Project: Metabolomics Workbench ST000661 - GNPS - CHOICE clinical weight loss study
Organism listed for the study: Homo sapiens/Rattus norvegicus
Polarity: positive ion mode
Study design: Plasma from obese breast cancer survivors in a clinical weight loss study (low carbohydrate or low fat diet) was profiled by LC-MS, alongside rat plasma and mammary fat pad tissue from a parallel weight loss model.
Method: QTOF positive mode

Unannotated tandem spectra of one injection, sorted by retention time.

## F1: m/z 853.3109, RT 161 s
m/z | rel. int.
217.018 | 30
659.285 | 57
853.314 | 100

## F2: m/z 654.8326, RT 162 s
m/z | rel. int.
337.023 | 5
393.088 | 5
525.179 | 14
581.242 | 46
582.246 | 12
637.304 | 100
638.309 | 27

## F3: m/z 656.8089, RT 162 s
m/z | rel. int.
337.023 | 5
525.178 | 11
526.180 | 5
527.188 | 8
581.244 | 39
582.245 | 8
583.246 | 25
637.302 | 100
639.311 | 73
654.329 | 12
656.811 | 17

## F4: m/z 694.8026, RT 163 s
m/z | rel. int.
253.251 | 6
579.532 | 100
581.244 | 20
637.300 | 26
637.328 | 8
656.286 | 8
660.283 | 10
665.293 | 10
686.294 | 6

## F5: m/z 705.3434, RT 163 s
m/z | rel. int.
69.048 | 27
69.058 | 11
184.071 | 25
185.076 | 5
217.019 | 3
645.321 | 5
669.396 | 10
705.342 | 100

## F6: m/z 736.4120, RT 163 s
m/z | rel. int.
100.114 | 13
184.073 | 2
701.244 | 1
714.270 | 1
733.951 | 3
736.410 | 100

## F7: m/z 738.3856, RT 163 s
m/z | rel. int.
101.069 | 3
102.091 | 7
102.103 | 2
102.128 | 3
525.180 | 4
581.243 | 16
637.304 | 42
720.300 | 5
738.392 | 100

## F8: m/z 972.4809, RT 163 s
m/z | rel. int.
581.243 | 15
637.304 | 100
654.330 | 30
972.482 | 21

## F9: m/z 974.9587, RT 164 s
m/z | rel. int.
581.241 | 21
637.305 | 100
638.310 | 4
639.302 | 4
654.329 | 15
659.285 | 70
974.954 | 80

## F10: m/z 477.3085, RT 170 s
m/z | rel. int.
59.065 | 95
157.017 | 48
195.027 | 13
195.036 | 100
292.955 | 8
416.989 | 39
441.374 | 70
458.979 | 10
459.383 | 20
477.315 | 42

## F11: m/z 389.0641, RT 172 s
m/z | rel. int.
116.969 | 33
134.979 | 5
195.036 | 100
371.056 | 14
389.067 | 5

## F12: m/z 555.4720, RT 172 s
m/z | rel. int.
59.064 | 100
474.434 | 20

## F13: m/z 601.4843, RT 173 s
m/z | rel. int.
195.037 | 2
199.021 | 1
321.262 | 1
323.278 | 1
541.358 | 10
541.379 | 3
583.469 | 5
583.489 | 1
601.485 | 100

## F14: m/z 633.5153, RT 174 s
m/z | rel. int.
59.065 | 15
353.200 | 8
355.212 | 4
633.522 | 100

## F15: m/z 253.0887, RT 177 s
m/z | rel. int.
59.064 | 38
114.954 | 4
116.968 | 80
134.979 | 5
195.036 | 100
253.089 | 9

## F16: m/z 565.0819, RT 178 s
m/z | rel. int.
195.037 | 22
310.997 | 5
329.007 | 14
371.053 | 100
565.084 | 9

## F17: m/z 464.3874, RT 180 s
m/z | rel. int.
116.968 | 1
125.001 | 3
125.006 | 3
184.075 | 20
195.038 | 5
381.169 | 4
412.163 | 1
446.365 | 1
464.389 | 100

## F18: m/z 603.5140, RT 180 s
m/z | rel. int.
59.067 | 3
221.166 | 1
305.282 | 1
321.258 | 2
322.279 | 2
323.278 | 30
407.297 | 1
409.317 | 1
435.169 | 2
543.355 | 3
543.380 | 3
545.270 | 2
585.525 | 2
601.597 | 2
603.515 | 100

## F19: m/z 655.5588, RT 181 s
m/z | rel. int.
59.064 | 14
195.041 | 1
375.181 | 1
444.345 | 3
462.367 | 1
582.236 | 3
620.291 | 1
638.310 | 6
655.562 | 100

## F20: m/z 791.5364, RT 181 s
m/z | rel. int.
116.970 | 8
195.036 | 100
597.449 | 40
791.536 | 52

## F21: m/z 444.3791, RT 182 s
m/z | rel. int.
59.063 | 42
59.072 | 13
59.089 | 4
444.379 | 100

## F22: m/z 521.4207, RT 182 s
m/z | rel. int.
95.086 | 4
223.169 | 2
239.161 | 9
391.359 | 18
467.377 | 6
503.407 | 20
504.430 | 3
521.420 | 100

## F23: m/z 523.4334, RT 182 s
m/z | rel. int.
237.187 | 9
251.186 | 9
303.790 | 10
487.416 | 33
505.425 | 62
505.441 | 8
506.431 | 17
523.430 | 100

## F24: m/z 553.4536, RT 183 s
m/z | rel. int.
59.062 | 3
248.111 | 11
377.344 | 40
401.335 | 32
401.352 | 14
442.349 | 30
443.343 | 37
453.330 | 23
517.348 | 60
535.458 | 66
553.459 | 100

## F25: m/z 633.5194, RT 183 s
m/z | rel. int.
59.066 | 15
183.069 | 1
195.039 | 5
299.130 | 3
353.206 | 5
355.221 | 5
633.519 | 100

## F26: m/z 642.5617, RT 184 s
m/z | rel. int.
263.237 | 6
281.250 | 35
299.256 | 12
362.237 | 14
579.497 | 4
642.568 | 100

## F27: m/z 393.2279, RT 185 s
m/z | rel. int.
113.127 | 7
116.970 | 7
134.975 | 7
149.023 | 100
149.038 | 17
195.038 | 30
268.129 | 5
293.003 | 16
310.165 | 27
376.247 | 6

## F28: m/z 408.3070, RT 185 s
m/z | rel. int.
81.021 | 12
94.027 | 12
156.031 | 5
164.104 | 5
192.137 | 9
195.029 | 7
206.151 | 11
214.165 | 5
221.175 | 63
222.183 | 19
248.159 | 9
249.173 | 6
250.176 | 100
266.171 | 48
362.305 | 30
406.294 | 19
408.310 | 63

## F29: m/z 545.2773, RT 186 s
m/z | rel. int.
183.041 | 10
229.004 | 48
379.112 | 13
379.140 | 4
435.172 | 100
545.282 | 52

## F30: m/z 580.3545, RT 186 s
m/z | rel. int.
116.968 | 12
195.036 | 100
580.358 | 20

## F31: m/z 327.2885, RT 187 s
m/z | rel. int.
57.077 | 7
59.068 | 1
81.075 | 2
98.984 | 2
152.065 | 2
168.059 | 3
309.241 | 2
327.287 | 100

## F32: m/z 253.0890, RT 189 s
m/z | rel. int.
59.064 | 43
116.969 | 79
134.979 | 7
195.036 | 100
253.089 | 13

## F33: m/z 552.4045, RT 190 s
m/z | rel. int.
125.002 | 7
159.117 | 6
184.072 | 87
380.209 | 13
498.431 | 20
499.441 | 15
534.460 | 100
535.435 | 5

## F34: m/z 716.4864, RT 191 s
m/z | rel. int.
184.068 | 15
195.039 | 2
533.377 | 1
657.335 | 4
657.371 | 9
681.480 | 2
686.466 | 3
716.481 | 100

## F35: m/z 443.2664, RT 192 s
m/z | rel. int.
309.210 | 100
323.222 | 19
327.213 | 9
383.247 | 13
443.268 | 82

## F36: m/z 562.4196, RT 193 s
m/z | rel. int.
104.108 | 11
217.018 | 90
218.021 | 25
368.298 | 7
502.277 | 4
560.665 | 4
562.424 | 100

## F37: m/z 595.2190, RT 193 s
m/z | rel. int.
289.067 | 5
301.156 | 8
401.193 | 100
541.287 | 8
560.471 | 7
576.976 | 11
577.004 | 6
577.493 | 6
595.217 | 33

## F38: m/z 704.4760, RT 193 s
m/z | rel. int.
184.075 | 24
185.078 | 1
309.208 | 15
323.232 | 8
420.215 | 1
663.443 | 3
686.448 | 8
704.479 | 100

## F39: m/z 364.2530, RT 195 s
m/z | rel. int.
323.225 | 100
329.296 | 28
341.234 | 9
346.298 | 4
347.305 | 16

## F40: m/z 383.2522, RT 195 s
m/z | rel. int.
309.215 | 9
323.226 | 100
341.233 | 8
383.256 | 39

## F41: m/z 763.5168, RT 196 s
m/z | rel. int.
184.076 | 1
309.209 | 14
383.246 | 5
401.249 | 1
401.258 | 6
419.229 | 10
569.304 | 6
579.471 | 2
580.404 | 3
635.495 | 9
653.497 | 17
704.398 | 1
705.467 | 2
722.443 | 2
727.546 | 21
727.580 | 2
763.514 | 100

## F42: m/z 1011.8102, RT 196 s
m/z | rel. int.
309.210 | 6
667.516 | 88
727.537 | 10
1011.806 | 100

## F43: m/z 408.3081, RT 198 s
m/z | rel. int.
81.020 | 16
94.028 | 10
150.089 | 6
164.102 | 8
206.151 | 11
214.154 | 8
220.166 | 24
221.174 | 55
221.191 | 13
249.169 | 5
250.179 | 100
266.173 | 19
307.242 | 4
307.256 | 14
361.200 | 9
362.305 | 15
367.263 | 4
408.307 | 52

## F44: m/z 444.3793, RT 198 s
m/z | rel. int.
59.065 | 56
59.088 | 3
137.127 | 3
310.213 | 15
323.230 | 3
324.229 | 22
324.246 | 12
384.277 | 6
444.377 | 100

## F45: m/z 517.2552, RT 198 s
m/z | rel. int.
148.889 | 3
148.922 | 2
232.982 | 38
323.232 | 4
517.255 | 100

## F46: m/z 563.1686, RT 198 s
m/z | rel. int.
117.009 | 10
369.033 | 5
481.214 | 4
533.156 | 20
563.173 | 100

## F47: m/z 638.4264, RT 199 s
m/z | rel. int.
59.064 | 14
59.071 | 5
184.073 | 2
195.035 | 3
232.981 | 2
253.084 | 3
337.025 | 6
444.338 | 8
504.242 | 7
517.254 | 3
518.253 | 7
518.274 | 6
526.179 | 6
555.168 | 3
557.977 | 3
582.237 | 4
582.271 | 10
638.426 | 100

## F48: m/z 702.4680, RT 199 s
m/z | rel. int.
177.111 | 1
184.072 | 15
217.029 | 2
519.385 | 2
643.394 | 4
702.464 | 100

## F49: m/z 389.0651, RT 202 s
m/z | rel. int.
116.969 | 33
134.979 | 5
195.036 | 100
371.054 | 18
389.064 | 6

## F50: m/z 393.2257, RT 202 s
m/z | rel. int.
57.077 | 6
113.132 | 13
116.971 | 5
149.024 | 100
195.035 | 21
217.021 | 9
261.154 | 7
376.253 | 37

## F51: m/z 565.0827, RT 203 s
m/z | rel. int.
195.036 | 23
310.995 | 6
329.006 | 13
371.054 | 100
565.079 | 8

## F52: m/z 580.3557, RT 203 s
m/z | rel. int.
134.976 | 8
184.073 | 49
195.032 | 100
195.043 | 33
562.392 | 85
562.494 | 45
562.512 | 34
580.350 | 34

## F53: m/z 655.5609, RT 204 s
m/z | rel. int.
582.281 | 10
638.343 | 100
655.564 | 7

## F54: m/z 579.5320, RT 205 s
m/z | rel. int.
71.085 | 5
104.109 | 5
125.096 | 5
135.118 | 4
171.102 | 13
184.071 | 8
281.233 | 5
525.458 | 8
543.475 | 20
544.466 | 8
561.485 | 100

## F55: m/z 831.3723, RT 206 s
m/z | rel. int.
116.967 | 2
195.036 | 20
353.182 | 1
442.985 | 1
576.953 | 1
581.273 | 3
617.999 | 2
619.005 | 4
637.344 | 18
637.394 | 1
813.041 | 5
831.369 | 100

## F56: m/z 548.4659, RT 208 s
m/z | rel. int.
149.099 | 8
223.172 | 7
251.197 | 43
279.230 | 34
335.204 | 12
495.420 | 11
507.267 | 18
531.442 | 97
531.483 | 22
548.470 | 100

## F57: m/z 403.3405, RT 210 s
m/z | rel. int.
116.969 | 4
195.035 | 6
209.088 | 14
217.023 | 6
319.263 | 7
385.328 | 100
403.336 | 22

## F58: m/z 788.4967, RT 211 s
m/z | rel. int.
59.063 | 6
59.079 | 2
125.007 | 1
184.074 | 18
195.037 | 2
227.205 | 2
728.363 | 4
728.458 | 2
729.418 | 4
788.495 | 100

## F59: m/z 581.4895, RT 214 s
m/z | rel. int.
59.063 | 10
98.107 | 2
116.970 | 1
225.186 | 3
229.154 | 3
286.131 | 3
295.109 | 2
351.277 | 3
429.418 | 2
469.116 | 1
521.409 | 3
527.490 | 13
528.486 | 6
545.494 | 26
548.400 | 3
563.501 | 21
566.395 | 1
581.492 | 100

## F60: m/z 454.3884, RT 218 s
m/z | rel. int.
97.106 | 19
137.138 | 11
149.022 | 37
177.164 | 17
221.222 | 14
233.225 | 33
259.071 | 31
261.223 | 20
279.232 | 44
297.240 | 11
401.334 | 56
401.354 | 19
413.262 | 46
419.350 | 100
419.383 | 13
437.357 | 65
437.393 | 41
454.395 | 59

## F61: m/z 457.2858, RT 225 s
m/z | rel. int.
289.102 | 17
323.224 | 15
345.162 | 41
396.976 | 5
396.998 | 10
401.224 | 100
457.286 | 95

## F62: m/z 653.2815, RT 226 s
m/z | rel. int.
353.214 | 2
541.159 | 8
541.173 | 3
597.221 | 18
653.277 | 100

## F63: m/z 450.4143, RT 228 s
m/z | rel. int.
59.060 | 5
89.061 | 9
133.084 | 8
151.097 | 39
195.034 | 14
347.315 | 100
433.395 | 35
450.418 | 24

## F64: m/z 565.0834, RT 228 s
m/z | rel. int.
195.036 | 26
310.998 | 4
329.005 | 12
371.053 | 100
565.081 | 9

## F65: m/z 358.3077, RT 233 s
m/z | rel. int.
59.064 | 8
116.968 | 3
154.932 | 4
256.964 | 60
317.031 | 6
341.089 | 22
358.306 | 100

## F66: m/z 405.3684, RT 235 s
m/z | rel. int.
57.073 | 2
111.043 | 1
116.970 | 12
134.978 | 2
149.023 | 4
195.036 | 34
211.030 | 2
211.153 | 7
257.037 | 1
323.219 | 1
326.996 | 2
370.265 | 2
371.050 | 3
405.373 | 100

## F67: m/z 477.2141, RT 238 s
m/z | rel. int.
117.009 | 14
165.031 | 16
183.040 | 21
195.042 | 4
229.001 | 86
379.101 | 7
379.111 | 8
379.136 | 4
417.150 | 13
435.168 | 100
460.296 | 5
477.214 | 48

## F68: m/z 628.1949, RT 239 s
m/z | rel. int.
207.029 | 6
223.065 | 19
241.074 | 6
266.999 | 23
281.050 | 13
297.084 | 11
341.014 | 13
355.070 | 71
371.101 | 100
429.086 | 18
445.119 | 22
445.143 | 6
593.152 | 8
628.193 | 54

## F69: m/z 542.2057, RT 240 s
m/z | rel. int.
57.072 | 2
135.020 | 3
238.024 | 8
294.091 | 15
308.012 | 1
322.121 | 10
378.180 | 3
378.199 | 4
440.105 | 4
486.141 | 11
496.162 | 5
542.206 | 100

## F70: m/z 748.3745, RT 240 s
m/z | rel. int.
83.051 | 1
135.019 | 1
184.073 | 3
238.029 | 2
284.071 | 1
294.088 | 3
322.122 | 2
323.180 | 1
340.137 | 1
353.186 | 1
378.182 | 4
448.227 | 3
478.231 | 2
478.249 | 1
486.146 | 4
496.244 | 1
542.205 | 13
748.372 | 100

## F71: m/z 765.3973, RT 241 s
m/z | rel. int.
378.188 | 6
486.147 | 5
542.205 | 30
748.370 | 100
765.396 | 19

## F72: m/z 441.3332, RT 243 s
m/z | rel. int.
59.081 | 2
298.959 | 11
381.003 | 16
441.330 | 100

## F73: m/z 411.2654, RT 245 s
m/z | rel. int.
149.024 | 12
175.016 | 8
217.018 | 100
231.079 | 11
355.201 | 16
411.264 | 15

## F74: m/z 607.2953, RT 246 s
m/z | rel. int.
217.018 | 47
301.141 | 10
371.049 | 12
413.099 | 10
413.269 | 100
413.299 | 5
589.051 | 12
607.300 | 54
